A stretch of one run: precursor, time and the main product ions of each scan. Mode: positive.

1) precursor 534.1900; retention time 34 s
mz,intensity
84.081,3
176.039,5
178.054,2
195.113,2
204.034,5
222.044,63
240.054,24
308.167,8
351.103,6
369.112,100
387.123,7

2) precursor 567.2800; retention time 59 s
mz,intensity
179.043,1
191.043,2
195.075,3
208.070,3
224.101,1
235.069,1
252.096,3
265.091,1
270.107,2
281.122,6
283.102,4
294.141,3
309.116,3
325.148,5
327.127,7
338.170,1
353.143,3
367.160,1
371.155,6
380.154,15
406.170,1
424.180,19
450.194,1
468.207,22
479.221,3
523.249,18
550.217,1
567.276,100

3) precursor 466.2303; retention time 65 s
mz,intensity
110.072,3
129.103,1
138.053,3
146.060,4
147.064,2
151.048,1
152.032,1
169.059,1
188.071,12
189.074,9
195.110,1
205.098,2
206.100,3
211.106,2
241.116,11
266.110,3
292.164,1
308.158,4
320.159,3
338.169,22
351.173,1
351.221,1
391.196,5
421.149,1
421.206,19
436.217,3
449.200,8
466.228,100

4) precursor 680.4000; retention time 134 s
mz,intensity
86.097,11
98.060,3
126.055,4
167.118,2
181.097,2
183.149,5
195.112,4
199.108,4
211.144,5
217.118,44
294.181,2
296.160,10
314.171,100
391.235,5
419.228,5
427.255,10
617.329,9
635.345,5
636.278,4

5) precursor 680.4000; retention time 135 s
mz,intensity
86.097,15
98.060,3
126.055,4
183.149,4
195.113,5
199.108,4
211.144,5
217.118,41
294.181,3
296.161,10
314.171,100
391.233,6
419.229,7
427.255,9
510.291,3
617.328,9
635.344,3
636.283,6

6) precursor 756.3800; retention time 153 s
mz,intensity
86.097,35
89.935,2
167.082,3
183.150,8
203.066,3
211.144,3
212.103,11
213.087,9
213.105,4
229.155,100
230.158,13
316.151,4
326.207,3
344.183,3
440.251,3
441.235,23
657.321,7

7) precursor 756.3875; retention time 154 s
mz,intensity
86.097,39
143.099,4
170.807,4
183.149,6
184.109,5
212.104,24
213.088,5
213.107,8
215.072,6
229.155,100
230.158,23
240.897,5
378.296,5
440.251,7
441.239,24
657.321,23
756.393,98

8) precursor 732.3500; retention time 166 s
mz,intensity
91.909,2
116.071,1
183.148,2
211.145,2
211.918,2
229.154,3
235.070,2
250.152,2
252.096,3
264.137,2
302.149,7
319.174,10
341.183,3
347.170,7
348.154,10
349.148,6
365.181,14
410.263,2
462.233,37
517.070,2
542.559,2
575.317,45
619.273,7
732.354,100

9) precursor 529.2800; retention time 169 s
mz,intensity
86.097,10
141.103,3
155.118,4
183.113,5
188.071,9
200.140,15
205.098,13
228.135,2
302.150,100
325.187,4

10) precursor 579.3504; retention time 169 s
mz,intensity
86.097,13
94.945,3
116.071,3
141.065,3
141.924,3
181.803,3
226.155,7
229.155,49
254.152,3
282.144,4
326.207,58
363.237,19
384.184,3
395.227,3
409.242,3
466.263,71
476.568,3
579.350,100

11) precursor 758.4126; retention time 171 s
mz,intensity
120.081,10
143.081,2
169.098,3
171.112,3
183.114,4
199.108,43
217.134,42
227.103,65
229.119,22
229.154,3
245.130,16
247.128,2
268.165,2
326.171,3
344.182,100
387.240,3
415.236,3
471.228,4
491.248,2
588.304,38
723.488,2
758.408,11

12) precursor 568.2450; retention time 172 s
mz,intensity
86.097,3
157.062,4
229.155,10
250.183,3
330.112,9
340.097,5
393.204,3
411.219,3
455.169,4
455.240,3
519.579,3
568.247,100

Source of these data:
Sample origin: Bacillus
MS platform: Q Exactive
Setting: 37 C incubation
Strain: 6639
Medium: M solid medium
Dataset: Bacillus 6639
Keywords: Bacillus 6639
Accession: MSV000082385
